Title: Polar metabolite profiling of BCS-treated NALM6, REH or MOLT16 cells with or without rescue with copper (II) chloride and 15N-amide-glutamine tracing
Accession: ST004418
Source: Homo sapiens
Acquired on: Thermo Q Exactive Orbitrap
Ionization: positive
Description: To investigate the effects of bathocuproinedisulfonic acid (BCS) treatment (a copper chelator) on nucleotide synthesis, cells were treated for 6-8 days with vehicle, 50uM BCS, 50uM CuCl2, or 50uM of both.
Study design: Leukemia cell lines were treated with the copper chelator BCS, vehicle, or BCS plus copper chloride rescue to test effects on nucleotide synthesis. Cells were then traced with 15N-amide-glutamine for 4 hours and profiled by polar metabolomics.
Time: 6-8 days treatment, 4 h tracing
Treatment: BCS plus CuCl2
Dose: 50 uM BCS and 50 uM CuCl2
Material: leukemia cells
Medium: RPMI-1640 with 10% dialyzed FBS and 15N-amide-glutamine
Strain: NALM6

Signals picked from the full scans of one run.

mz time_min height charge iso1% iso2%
232.154 3.48 1.0e6 1 15 -
113.071 3.55 1.4e7 1 6 -
95.060 3.55 1.3e6 - - -
878.872 3.57 1.3e6 1 44 37
873.916 3.60 1.7e6 1 39 33
466.906 3.62 1.6e6 1 21 -
450.932 3.67 5.2e6 1 16 12
168.066 3.67 1.0e6 1 8 -
257.076 3.77 1.1e7 - - -
343.112 3.77 1.9e6 1 15 -
410.939 3.79 1.1e6 1 18 15
445.977 3.89 6.2e7 1 18 -
172.061 3.89 1.7e6 1 7 -
335.105 3.89 8.8e5 1 19 -
124.087 3.91 1.1e7 - - -
448.975 3.91 1.2e6 - - -
215.102 3.91 8.5e5 - - -
180.087 3.96 8.5e6 1 7 1
258.079 3.96 1.2e6 - - -
301.102 3.96 8.6e5 1 14 -
481.047 4.03 8.6e5 - - -
447.972 4.11 7.6e6 - - -
85.076 4.11 2.5e6 1 6 -
85.076 4.16 4.1e6 1 3 -
126.103 4.16 8.2e5 - - -
136.062 4.18 4.1e6 1 6 105
98.071 4.23 1.7e6 - - -
124.087 4.25 9.4e6 - - -
143.082 4.25 5.1e6 1 6 -
117.085 4.45 2.3e6 1 4 -
144.982 4.45 2.2e6 - - -
85.076 4.45 1.5e6 - - -
124.087 4.47 1.0e7 - - -
85.076 4.54 2.8e6 - - -
98.071 4.54 9.9e5 - - -
481.048 4.54 8.3e5 - - -
289.054 4.57 7.9e6 1 12 2
148.061 4.59 2.3e6 - - -
124.087 4.69 4.7e6 - - -
85.076 4.69 4.2e6 - - -
98.071 4.69 1.1e6 - - -
284.069 4.71 1.3e6 - - -
481.048 4.71 8.4e5 1 23 -
124.087 4.76 4.5e6 - - -
175.110 4.81 1.1e6 - - -
120.081 4.83 4.1e6 - - -
166.086 4.88 7.8e6 1 10 -
176.114 4.91 1.3e7 - - -
129.105 4.91 8.7e6 - - -
220.118 4.93 2.6e6 1 10 -
85.076 4.96 2.0e6 - - -
98.071 4.96 1.1e6 - - -
148.061 4.98 3.4e6 - - -
144.982 5.05 2.8e6 1 5 38
120.081 5.10 1.8e6 - - -
255.043 5.17 4.8e6 1 11 -
378.967 5.17 2.1e6 1 12 9
140.082 5.17 1.3e6 - - -
112.087 5.17 1.2e6 - - -
137.082 5.17 1.2e6 - - -
122.071 5.17 1.1e6 - - -
136.087 5.17 9.4e5 - - -
202.071 5.17 8.8e5 1 9 -
413.982 5.17 8.4e5 - - -
151.098 5.17 8.4e5 - - -
124.087 5.20 5.6e6 1 6 -
85.076 5.20 4.3e6 - - -
98.071 5.20 2.3e6 - - -
284.069 5.20 1.2e6 - - -
173.092 5.22 5.7e6 1 8 8
89.997 5.27 8.5e5 - - -
414.004 5.39 9.5e7 1 18 8
809.974 5.39 1.8e7 1 36 24
92.110 5.39 1.1e6 - - -
89.997 5.39 8.2e5 - - -
124.087 5.49 1.1e7 1 7 -
85.076 5.51 2.5e6 - - -
98.071 5.51 1.8e6 - - -
192.087 5.54 3.1e6 1 8 -
255.043 5.56 3.4e6 1 10 -
124.087 5.66 1.1e7 1 6 -
255.043 5.66 3.8e6 1 10 5
112.087 5.66 3.2e6 - - -
140.082 5.66 2.3e6 - - -
101.071 5.66 2.2e6 - - -
137.082 5.66 2.1e6 - - -
151.098 5.66 1.9e6 - - -
97.076 5.66 1.9e6 - - -
136.087 5.66 1.9e6 - - -
122.071 5.66 1.9e6 - - -
111.092 5.66 1.8e6 - - -
154.098 5.66 1.6e6 - - -
163.098 5.66 1.5e6 - - -
73.076 5.66 1.5e6 - - -
126.103 5.66 1.3e6 - - -
179.093 5.66 1.2e6 - - -
87.092 5.66 1.1e6 - - -
110.071 5.66 1.0e6 - - -
83.060 5.66 1.0e6 - - -
125.071 5.66 9.8e5 - - -
